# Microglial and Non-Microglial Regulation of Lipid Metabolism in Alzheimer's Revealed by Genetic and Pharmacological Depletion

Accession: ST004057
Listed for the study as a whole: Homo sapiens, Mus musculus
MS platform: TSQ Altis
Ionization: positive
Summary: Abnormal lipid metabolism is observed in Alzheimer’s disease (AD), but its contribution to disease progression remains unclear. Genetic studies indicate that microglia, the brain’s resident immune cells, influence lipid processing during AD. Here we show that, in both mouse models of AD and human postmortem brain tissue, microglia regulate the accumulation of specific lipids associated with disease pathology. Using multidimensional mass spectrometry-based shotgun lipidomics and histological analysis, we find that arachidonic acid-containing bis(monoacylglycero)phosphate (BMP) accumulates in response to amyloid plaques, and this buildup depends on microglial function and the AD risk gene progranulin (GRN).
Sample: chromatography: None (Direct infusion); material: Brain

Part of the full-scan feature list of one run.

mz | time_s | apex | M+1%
643.7 | 2 | 5.3e5 | -
500.4 | 3 | 9.8e5 | -
881.4 | 3 | 6.8e5 | -
718.1 | 3 | 5.5e5 | -
704.6 | 4 | 7.8e5 | -
855.7 | 4 | 5.0e5 | -
859.0 | 4 | 4.1e5 | -
828.5 | 4 | 9.1e5 | -
609.1 | 4 | 7.1e5 | -
954.6 | 4 | 4.4e5 | -
609.8 | 4 | 3.7e5 | -
884.4 | 5 | 5.8e5 | -
957.0 | 5 | 3.9e5 | -
895.0 | 5 | 4.2e5 | -
714.0 | 5 | 3.9e5 | -
629.0 | 6 | 8.5e5 | -
689.6 | 6 | 7.7e5 | -
910.2 | 6 | 4.9e5 | -
983.9 | 6 | 3.9e5 | -
730.9 | 6 | 6.1e5 | -
535.4 | 6 | 5.5e5 | -
942.7 | 6 | 4.8e5 | -
916.8 | 6 | 4.3e5 | -
622.9 | 6 | 4.3e5 | -
871.1 | 6 | 4.2e5 | -
884.6 | 6 | 3.8e5 | -
901.7 | 7 | 1.3e6 | -
644.9 | 7 | 5.9e5 | -
716.6 | 7 | 5.3e5 | -
997.7 | 7 | 4.7e5 | -
908.4 | 7 | 4.7e5 | -
942.0 | 7 | 4.2e5 | -
927.9 | 7 | 4.2e5 | -
981.1 | 7 | 3.6e5 | -
667.0 | 7 | 6.6e5 | -
893.7 | 7 | 6.2e5 | -
785.8 | 7 | 5.8e5 | -
687.8 | 7 | 5.5e5 | -
969.9 | 7 | 5.2e5 | -
709.8 | 7 | 4.5e5 | -
956.6 | 7 | 4.2e5 | -
924.6 | 7 | 4.1e5 | -
963.2 | 7 | 4.1e5 | 97
598.3 | 8 | 8.4e5 | -
556.0 | 8 | 5.8e5 | -
685.9 | 8 | 5.5e5 | -
862.0 | 8 | 4.7e5 | -
686.8 | 8 | 4.6e5 | -
952.0 | 8 | 4.1e5 | -
878.3 | 8 | 3.8e5 | -
972.8 | 8 | 4.5e5 | -
872.2 | 8 | 4.3e5 | -
727.9 | 8 | 4.3e5 | -
620.6 | 9 | 5.7e5 | -
629.6 | 9 | 5.5e5 | -
623.9 | 9 | 4.6e5 | -
938.3 | 9 | 4.4e5 | -
935.5 | 9 | 4.3e5 | -
933.4 | 9 | 4.2e5 | -
859.1 | 9 | 3.9e5 | -
961.1 | 9 | 3.6e5 | -
832.1 | 9 | 4.3e5 | -
887.7 | 9 | 4.2e5 | -
889.1 | 9 | 4.2e5 | -
672.8 | 9 | 3.8e5 | -
870.6 | 10 | 4.8e5 | -
580.8 | 10 | 4.7e5 | -
715.2 | 10 | 4.7e5 | -
883.8 | 10 | 4.5e5 | -
900.1 | 10 | 4.5e5 | -
610.1 | 10 | 4.1e5 | -
998.1 | 10 | 4.0e5 | -
982.0 | 10 | 4.0e5 | -
593.7 | 10 | 8.2e5 | -
600.7 | 10 | 7.1e5 | -
689.2 | 10 | 6.6e5 | -
921.2 | 10 | 6.3e5 | -
943.3 | 10 | 4.9e5 | -
845.9 | 10 | 3.6e5 | -
554.0 | 11 | 5.5e5 | -
520.9 | 11 | 5.0e5 | -
934.8 | 11 | 4.0e5 | -
890.3 | 11 | 4.8e5 | -
974.6 | 11 | 4.2e5 | -
888.6 | 11 | 4.2e5 | -
831.1 | 11 | 4.1e5 | -
995.3 | 11 | 4.0e5 | -
918.2 | 11 | 3.8e5 | -
510.3 | 12 | 1.3e6 | -
899.5 | 12 | 6.5e5 | -
884.5 | 12 | 4.3e5 | -
829.2 | 12 | 4.0e5 | -
727.0 | 12 | 3.7e5 | -
645.3 | 12 | 1.3e6 | -
642.7 | 12 | 4.6e5 | -
915.6 | 12 | 4.4e5 | -
624.9 | 13 | 9.7e5 | -
645.8 | 13 | 9.1e5 | -
773.6 | 13 | 7.0e5 | -
626.9 | 13 | 5.1e5 | 61
926.1 | 13 | 3.9e5 | 86
867.7 | 13 | 3.6e5 | -
710.1 | 13 | 1.3e6 | -
714.9 | 13 | 5.1e5 | -
894.6 | 13 | 4.5e5 | -
954.6 | 13 | 3.9e5 | -
901.2 | 14 | 4.9e5 | -
830.1 | 14 | 4.5e5 | -
864.1 | 14 | 4.4e5 | -
860.2 | 14 | 4.4e5 | -
665.9 | 14 | 4.2e5 | -
971.3 | 14 | 3.7e5 | -
638.8 | 14 | 5.4e5 | -
925.3 | 14 | 4.7e5 | -
697.0 | 14 | 4.1e5 | -
805.7 | 15 | 1.0e6 | -
752.9 | 15 | 5.1e5 | -
939.1 | 15 | 4.9e5 | -
966.9 | 15 | 4.1e5 | -
853.1 | 15 | 4.7e5 | -
907.5 | 15 | 4.4e5 | -
863.4 | 15 | 4.3e5 | -
857.1 | 15 | 3.9e5 | -
717.6 | 16 | 5.1e5 | -
654.7 | 16 | 4.6e5 | -
960.3 | 16 | 4.0e5 | -
786.8 | 17 | 1.1e6 | -
991.6 | 17 | 4.9e5 | -
995.5 | 17 | 4.5e5 | -
845.2 | 17 | 3.6e5 | -
913.7 | 17 | 5.6e5 | -
837.0 | 17 | 4.2e5 | -
686.0 | 17 | 3.7e5 | -
918.6 | 17 | 3.6e5 | -
598.8 | 18 | 6.5e5 | -
730.8 | 18 | 5.9e5 | -
731.8 | 18 | 4.7e5 | -
828.1 | 18 | 4.4e5 | -
937.2 | 18 | 3.9e5 | -
984.2 | 18 | 3.7e5 | -
908.9 | 18 | 3.8e5 | -
832.6 | 19 | 6.5e5 | -
556.4 | 19 | 6.3e5 | -
778.8 | 19 | 5.2e5 | -
593.9 | 19 | 5.9e5 | -
862.9 | 19 | 5.7e5 | -
763.2 | 19 | 5.7e5 | -
868.5 | 19 | 5.0e5 | -
911.8 | 19 | 4.6e5 | -
925.3 | 19 | 4.2e5 | -
964.6 | 19 | 3.9e5 | -
822.7 | 20 | 8.6e5 | -
726.3 | 20 | 4.9e5 | -
890.1 | 20 | 4.5e5 | -
976.0 | 20 | 4.1e5 | -
884.1 | 20 | 3.9e5 | -
877.2 | 20 | 3.8e5 | -
901.6 | 20 | 1.6e6 | -
806.9 | 20 | 5.5e5 | -
903.7 | 20 | 4.9e5 | -
866.6 | 20 | 4.0e5 | -
616.3 | 21 | 1.2e6 | -
839.5 | 21 | 7.4e5 | -
510.7 | 21 | 7.1e5 | -
609.0 | 21 | 7.0e5 | -
536.2 | 21 | 5.3e5 | -
643.2 | 21 | 4.7e5 | -
890.7 | 21 | 4.6e5 | -
939.5 | 21 | 4.0e5 | -
919.7 | 21 | 4.0e5 | -
555.5 | 21 | 3.8e5 | -
777.4 | 21 | 6.9e5 | -
585.4 | 21 | 5.8e5 | -
611.1 | 21 | 5.0e5 | -
688.0 | 21 | 4.7e5 | -
928.1 | 21 | 4.4e5 | -
871.4 | 21 | 4.3e5 | -
986.5 | 21 | 4.1e5 | 99
843.1 | 21 | 4.0e5 | -
959.3 | 21 | 3.8e5 | -
627.8 | 22 | 5.1e5 | -
919.1 | 22 | 4.7e5 | -
934.5 | 22 | 4.0e5 | -
644.5 | 22 | 6.3e5 | -
881.6 | 22 | 5.8e5 | -
913.6 | 22 | 5.6e5 | -
929.0 | 22 | 4.7e5 | -
976.6 | 22 | 4.6e5 | -
857.9 | 22 | 4.1e5 | -
862.5 | 22 | 3.9e5 | -
920.7 | 23 | 6.1e5 | -
601.0 | 23 | 5.7e5 | -
527.9 | 23 | 5.7e5 | -
568.6 | 23 | 4.9e5 | -
924.4 | 23 | 4.3e5 | -
885.5 | 23 | 4.2e5 | -
873.8 | 23 | 4.1e5 | -
965.8 | 23 | 3.8e5 | -
979.8 | 23 | 3.7e5 | -
986.2 | 23 | 3.5e5 | -
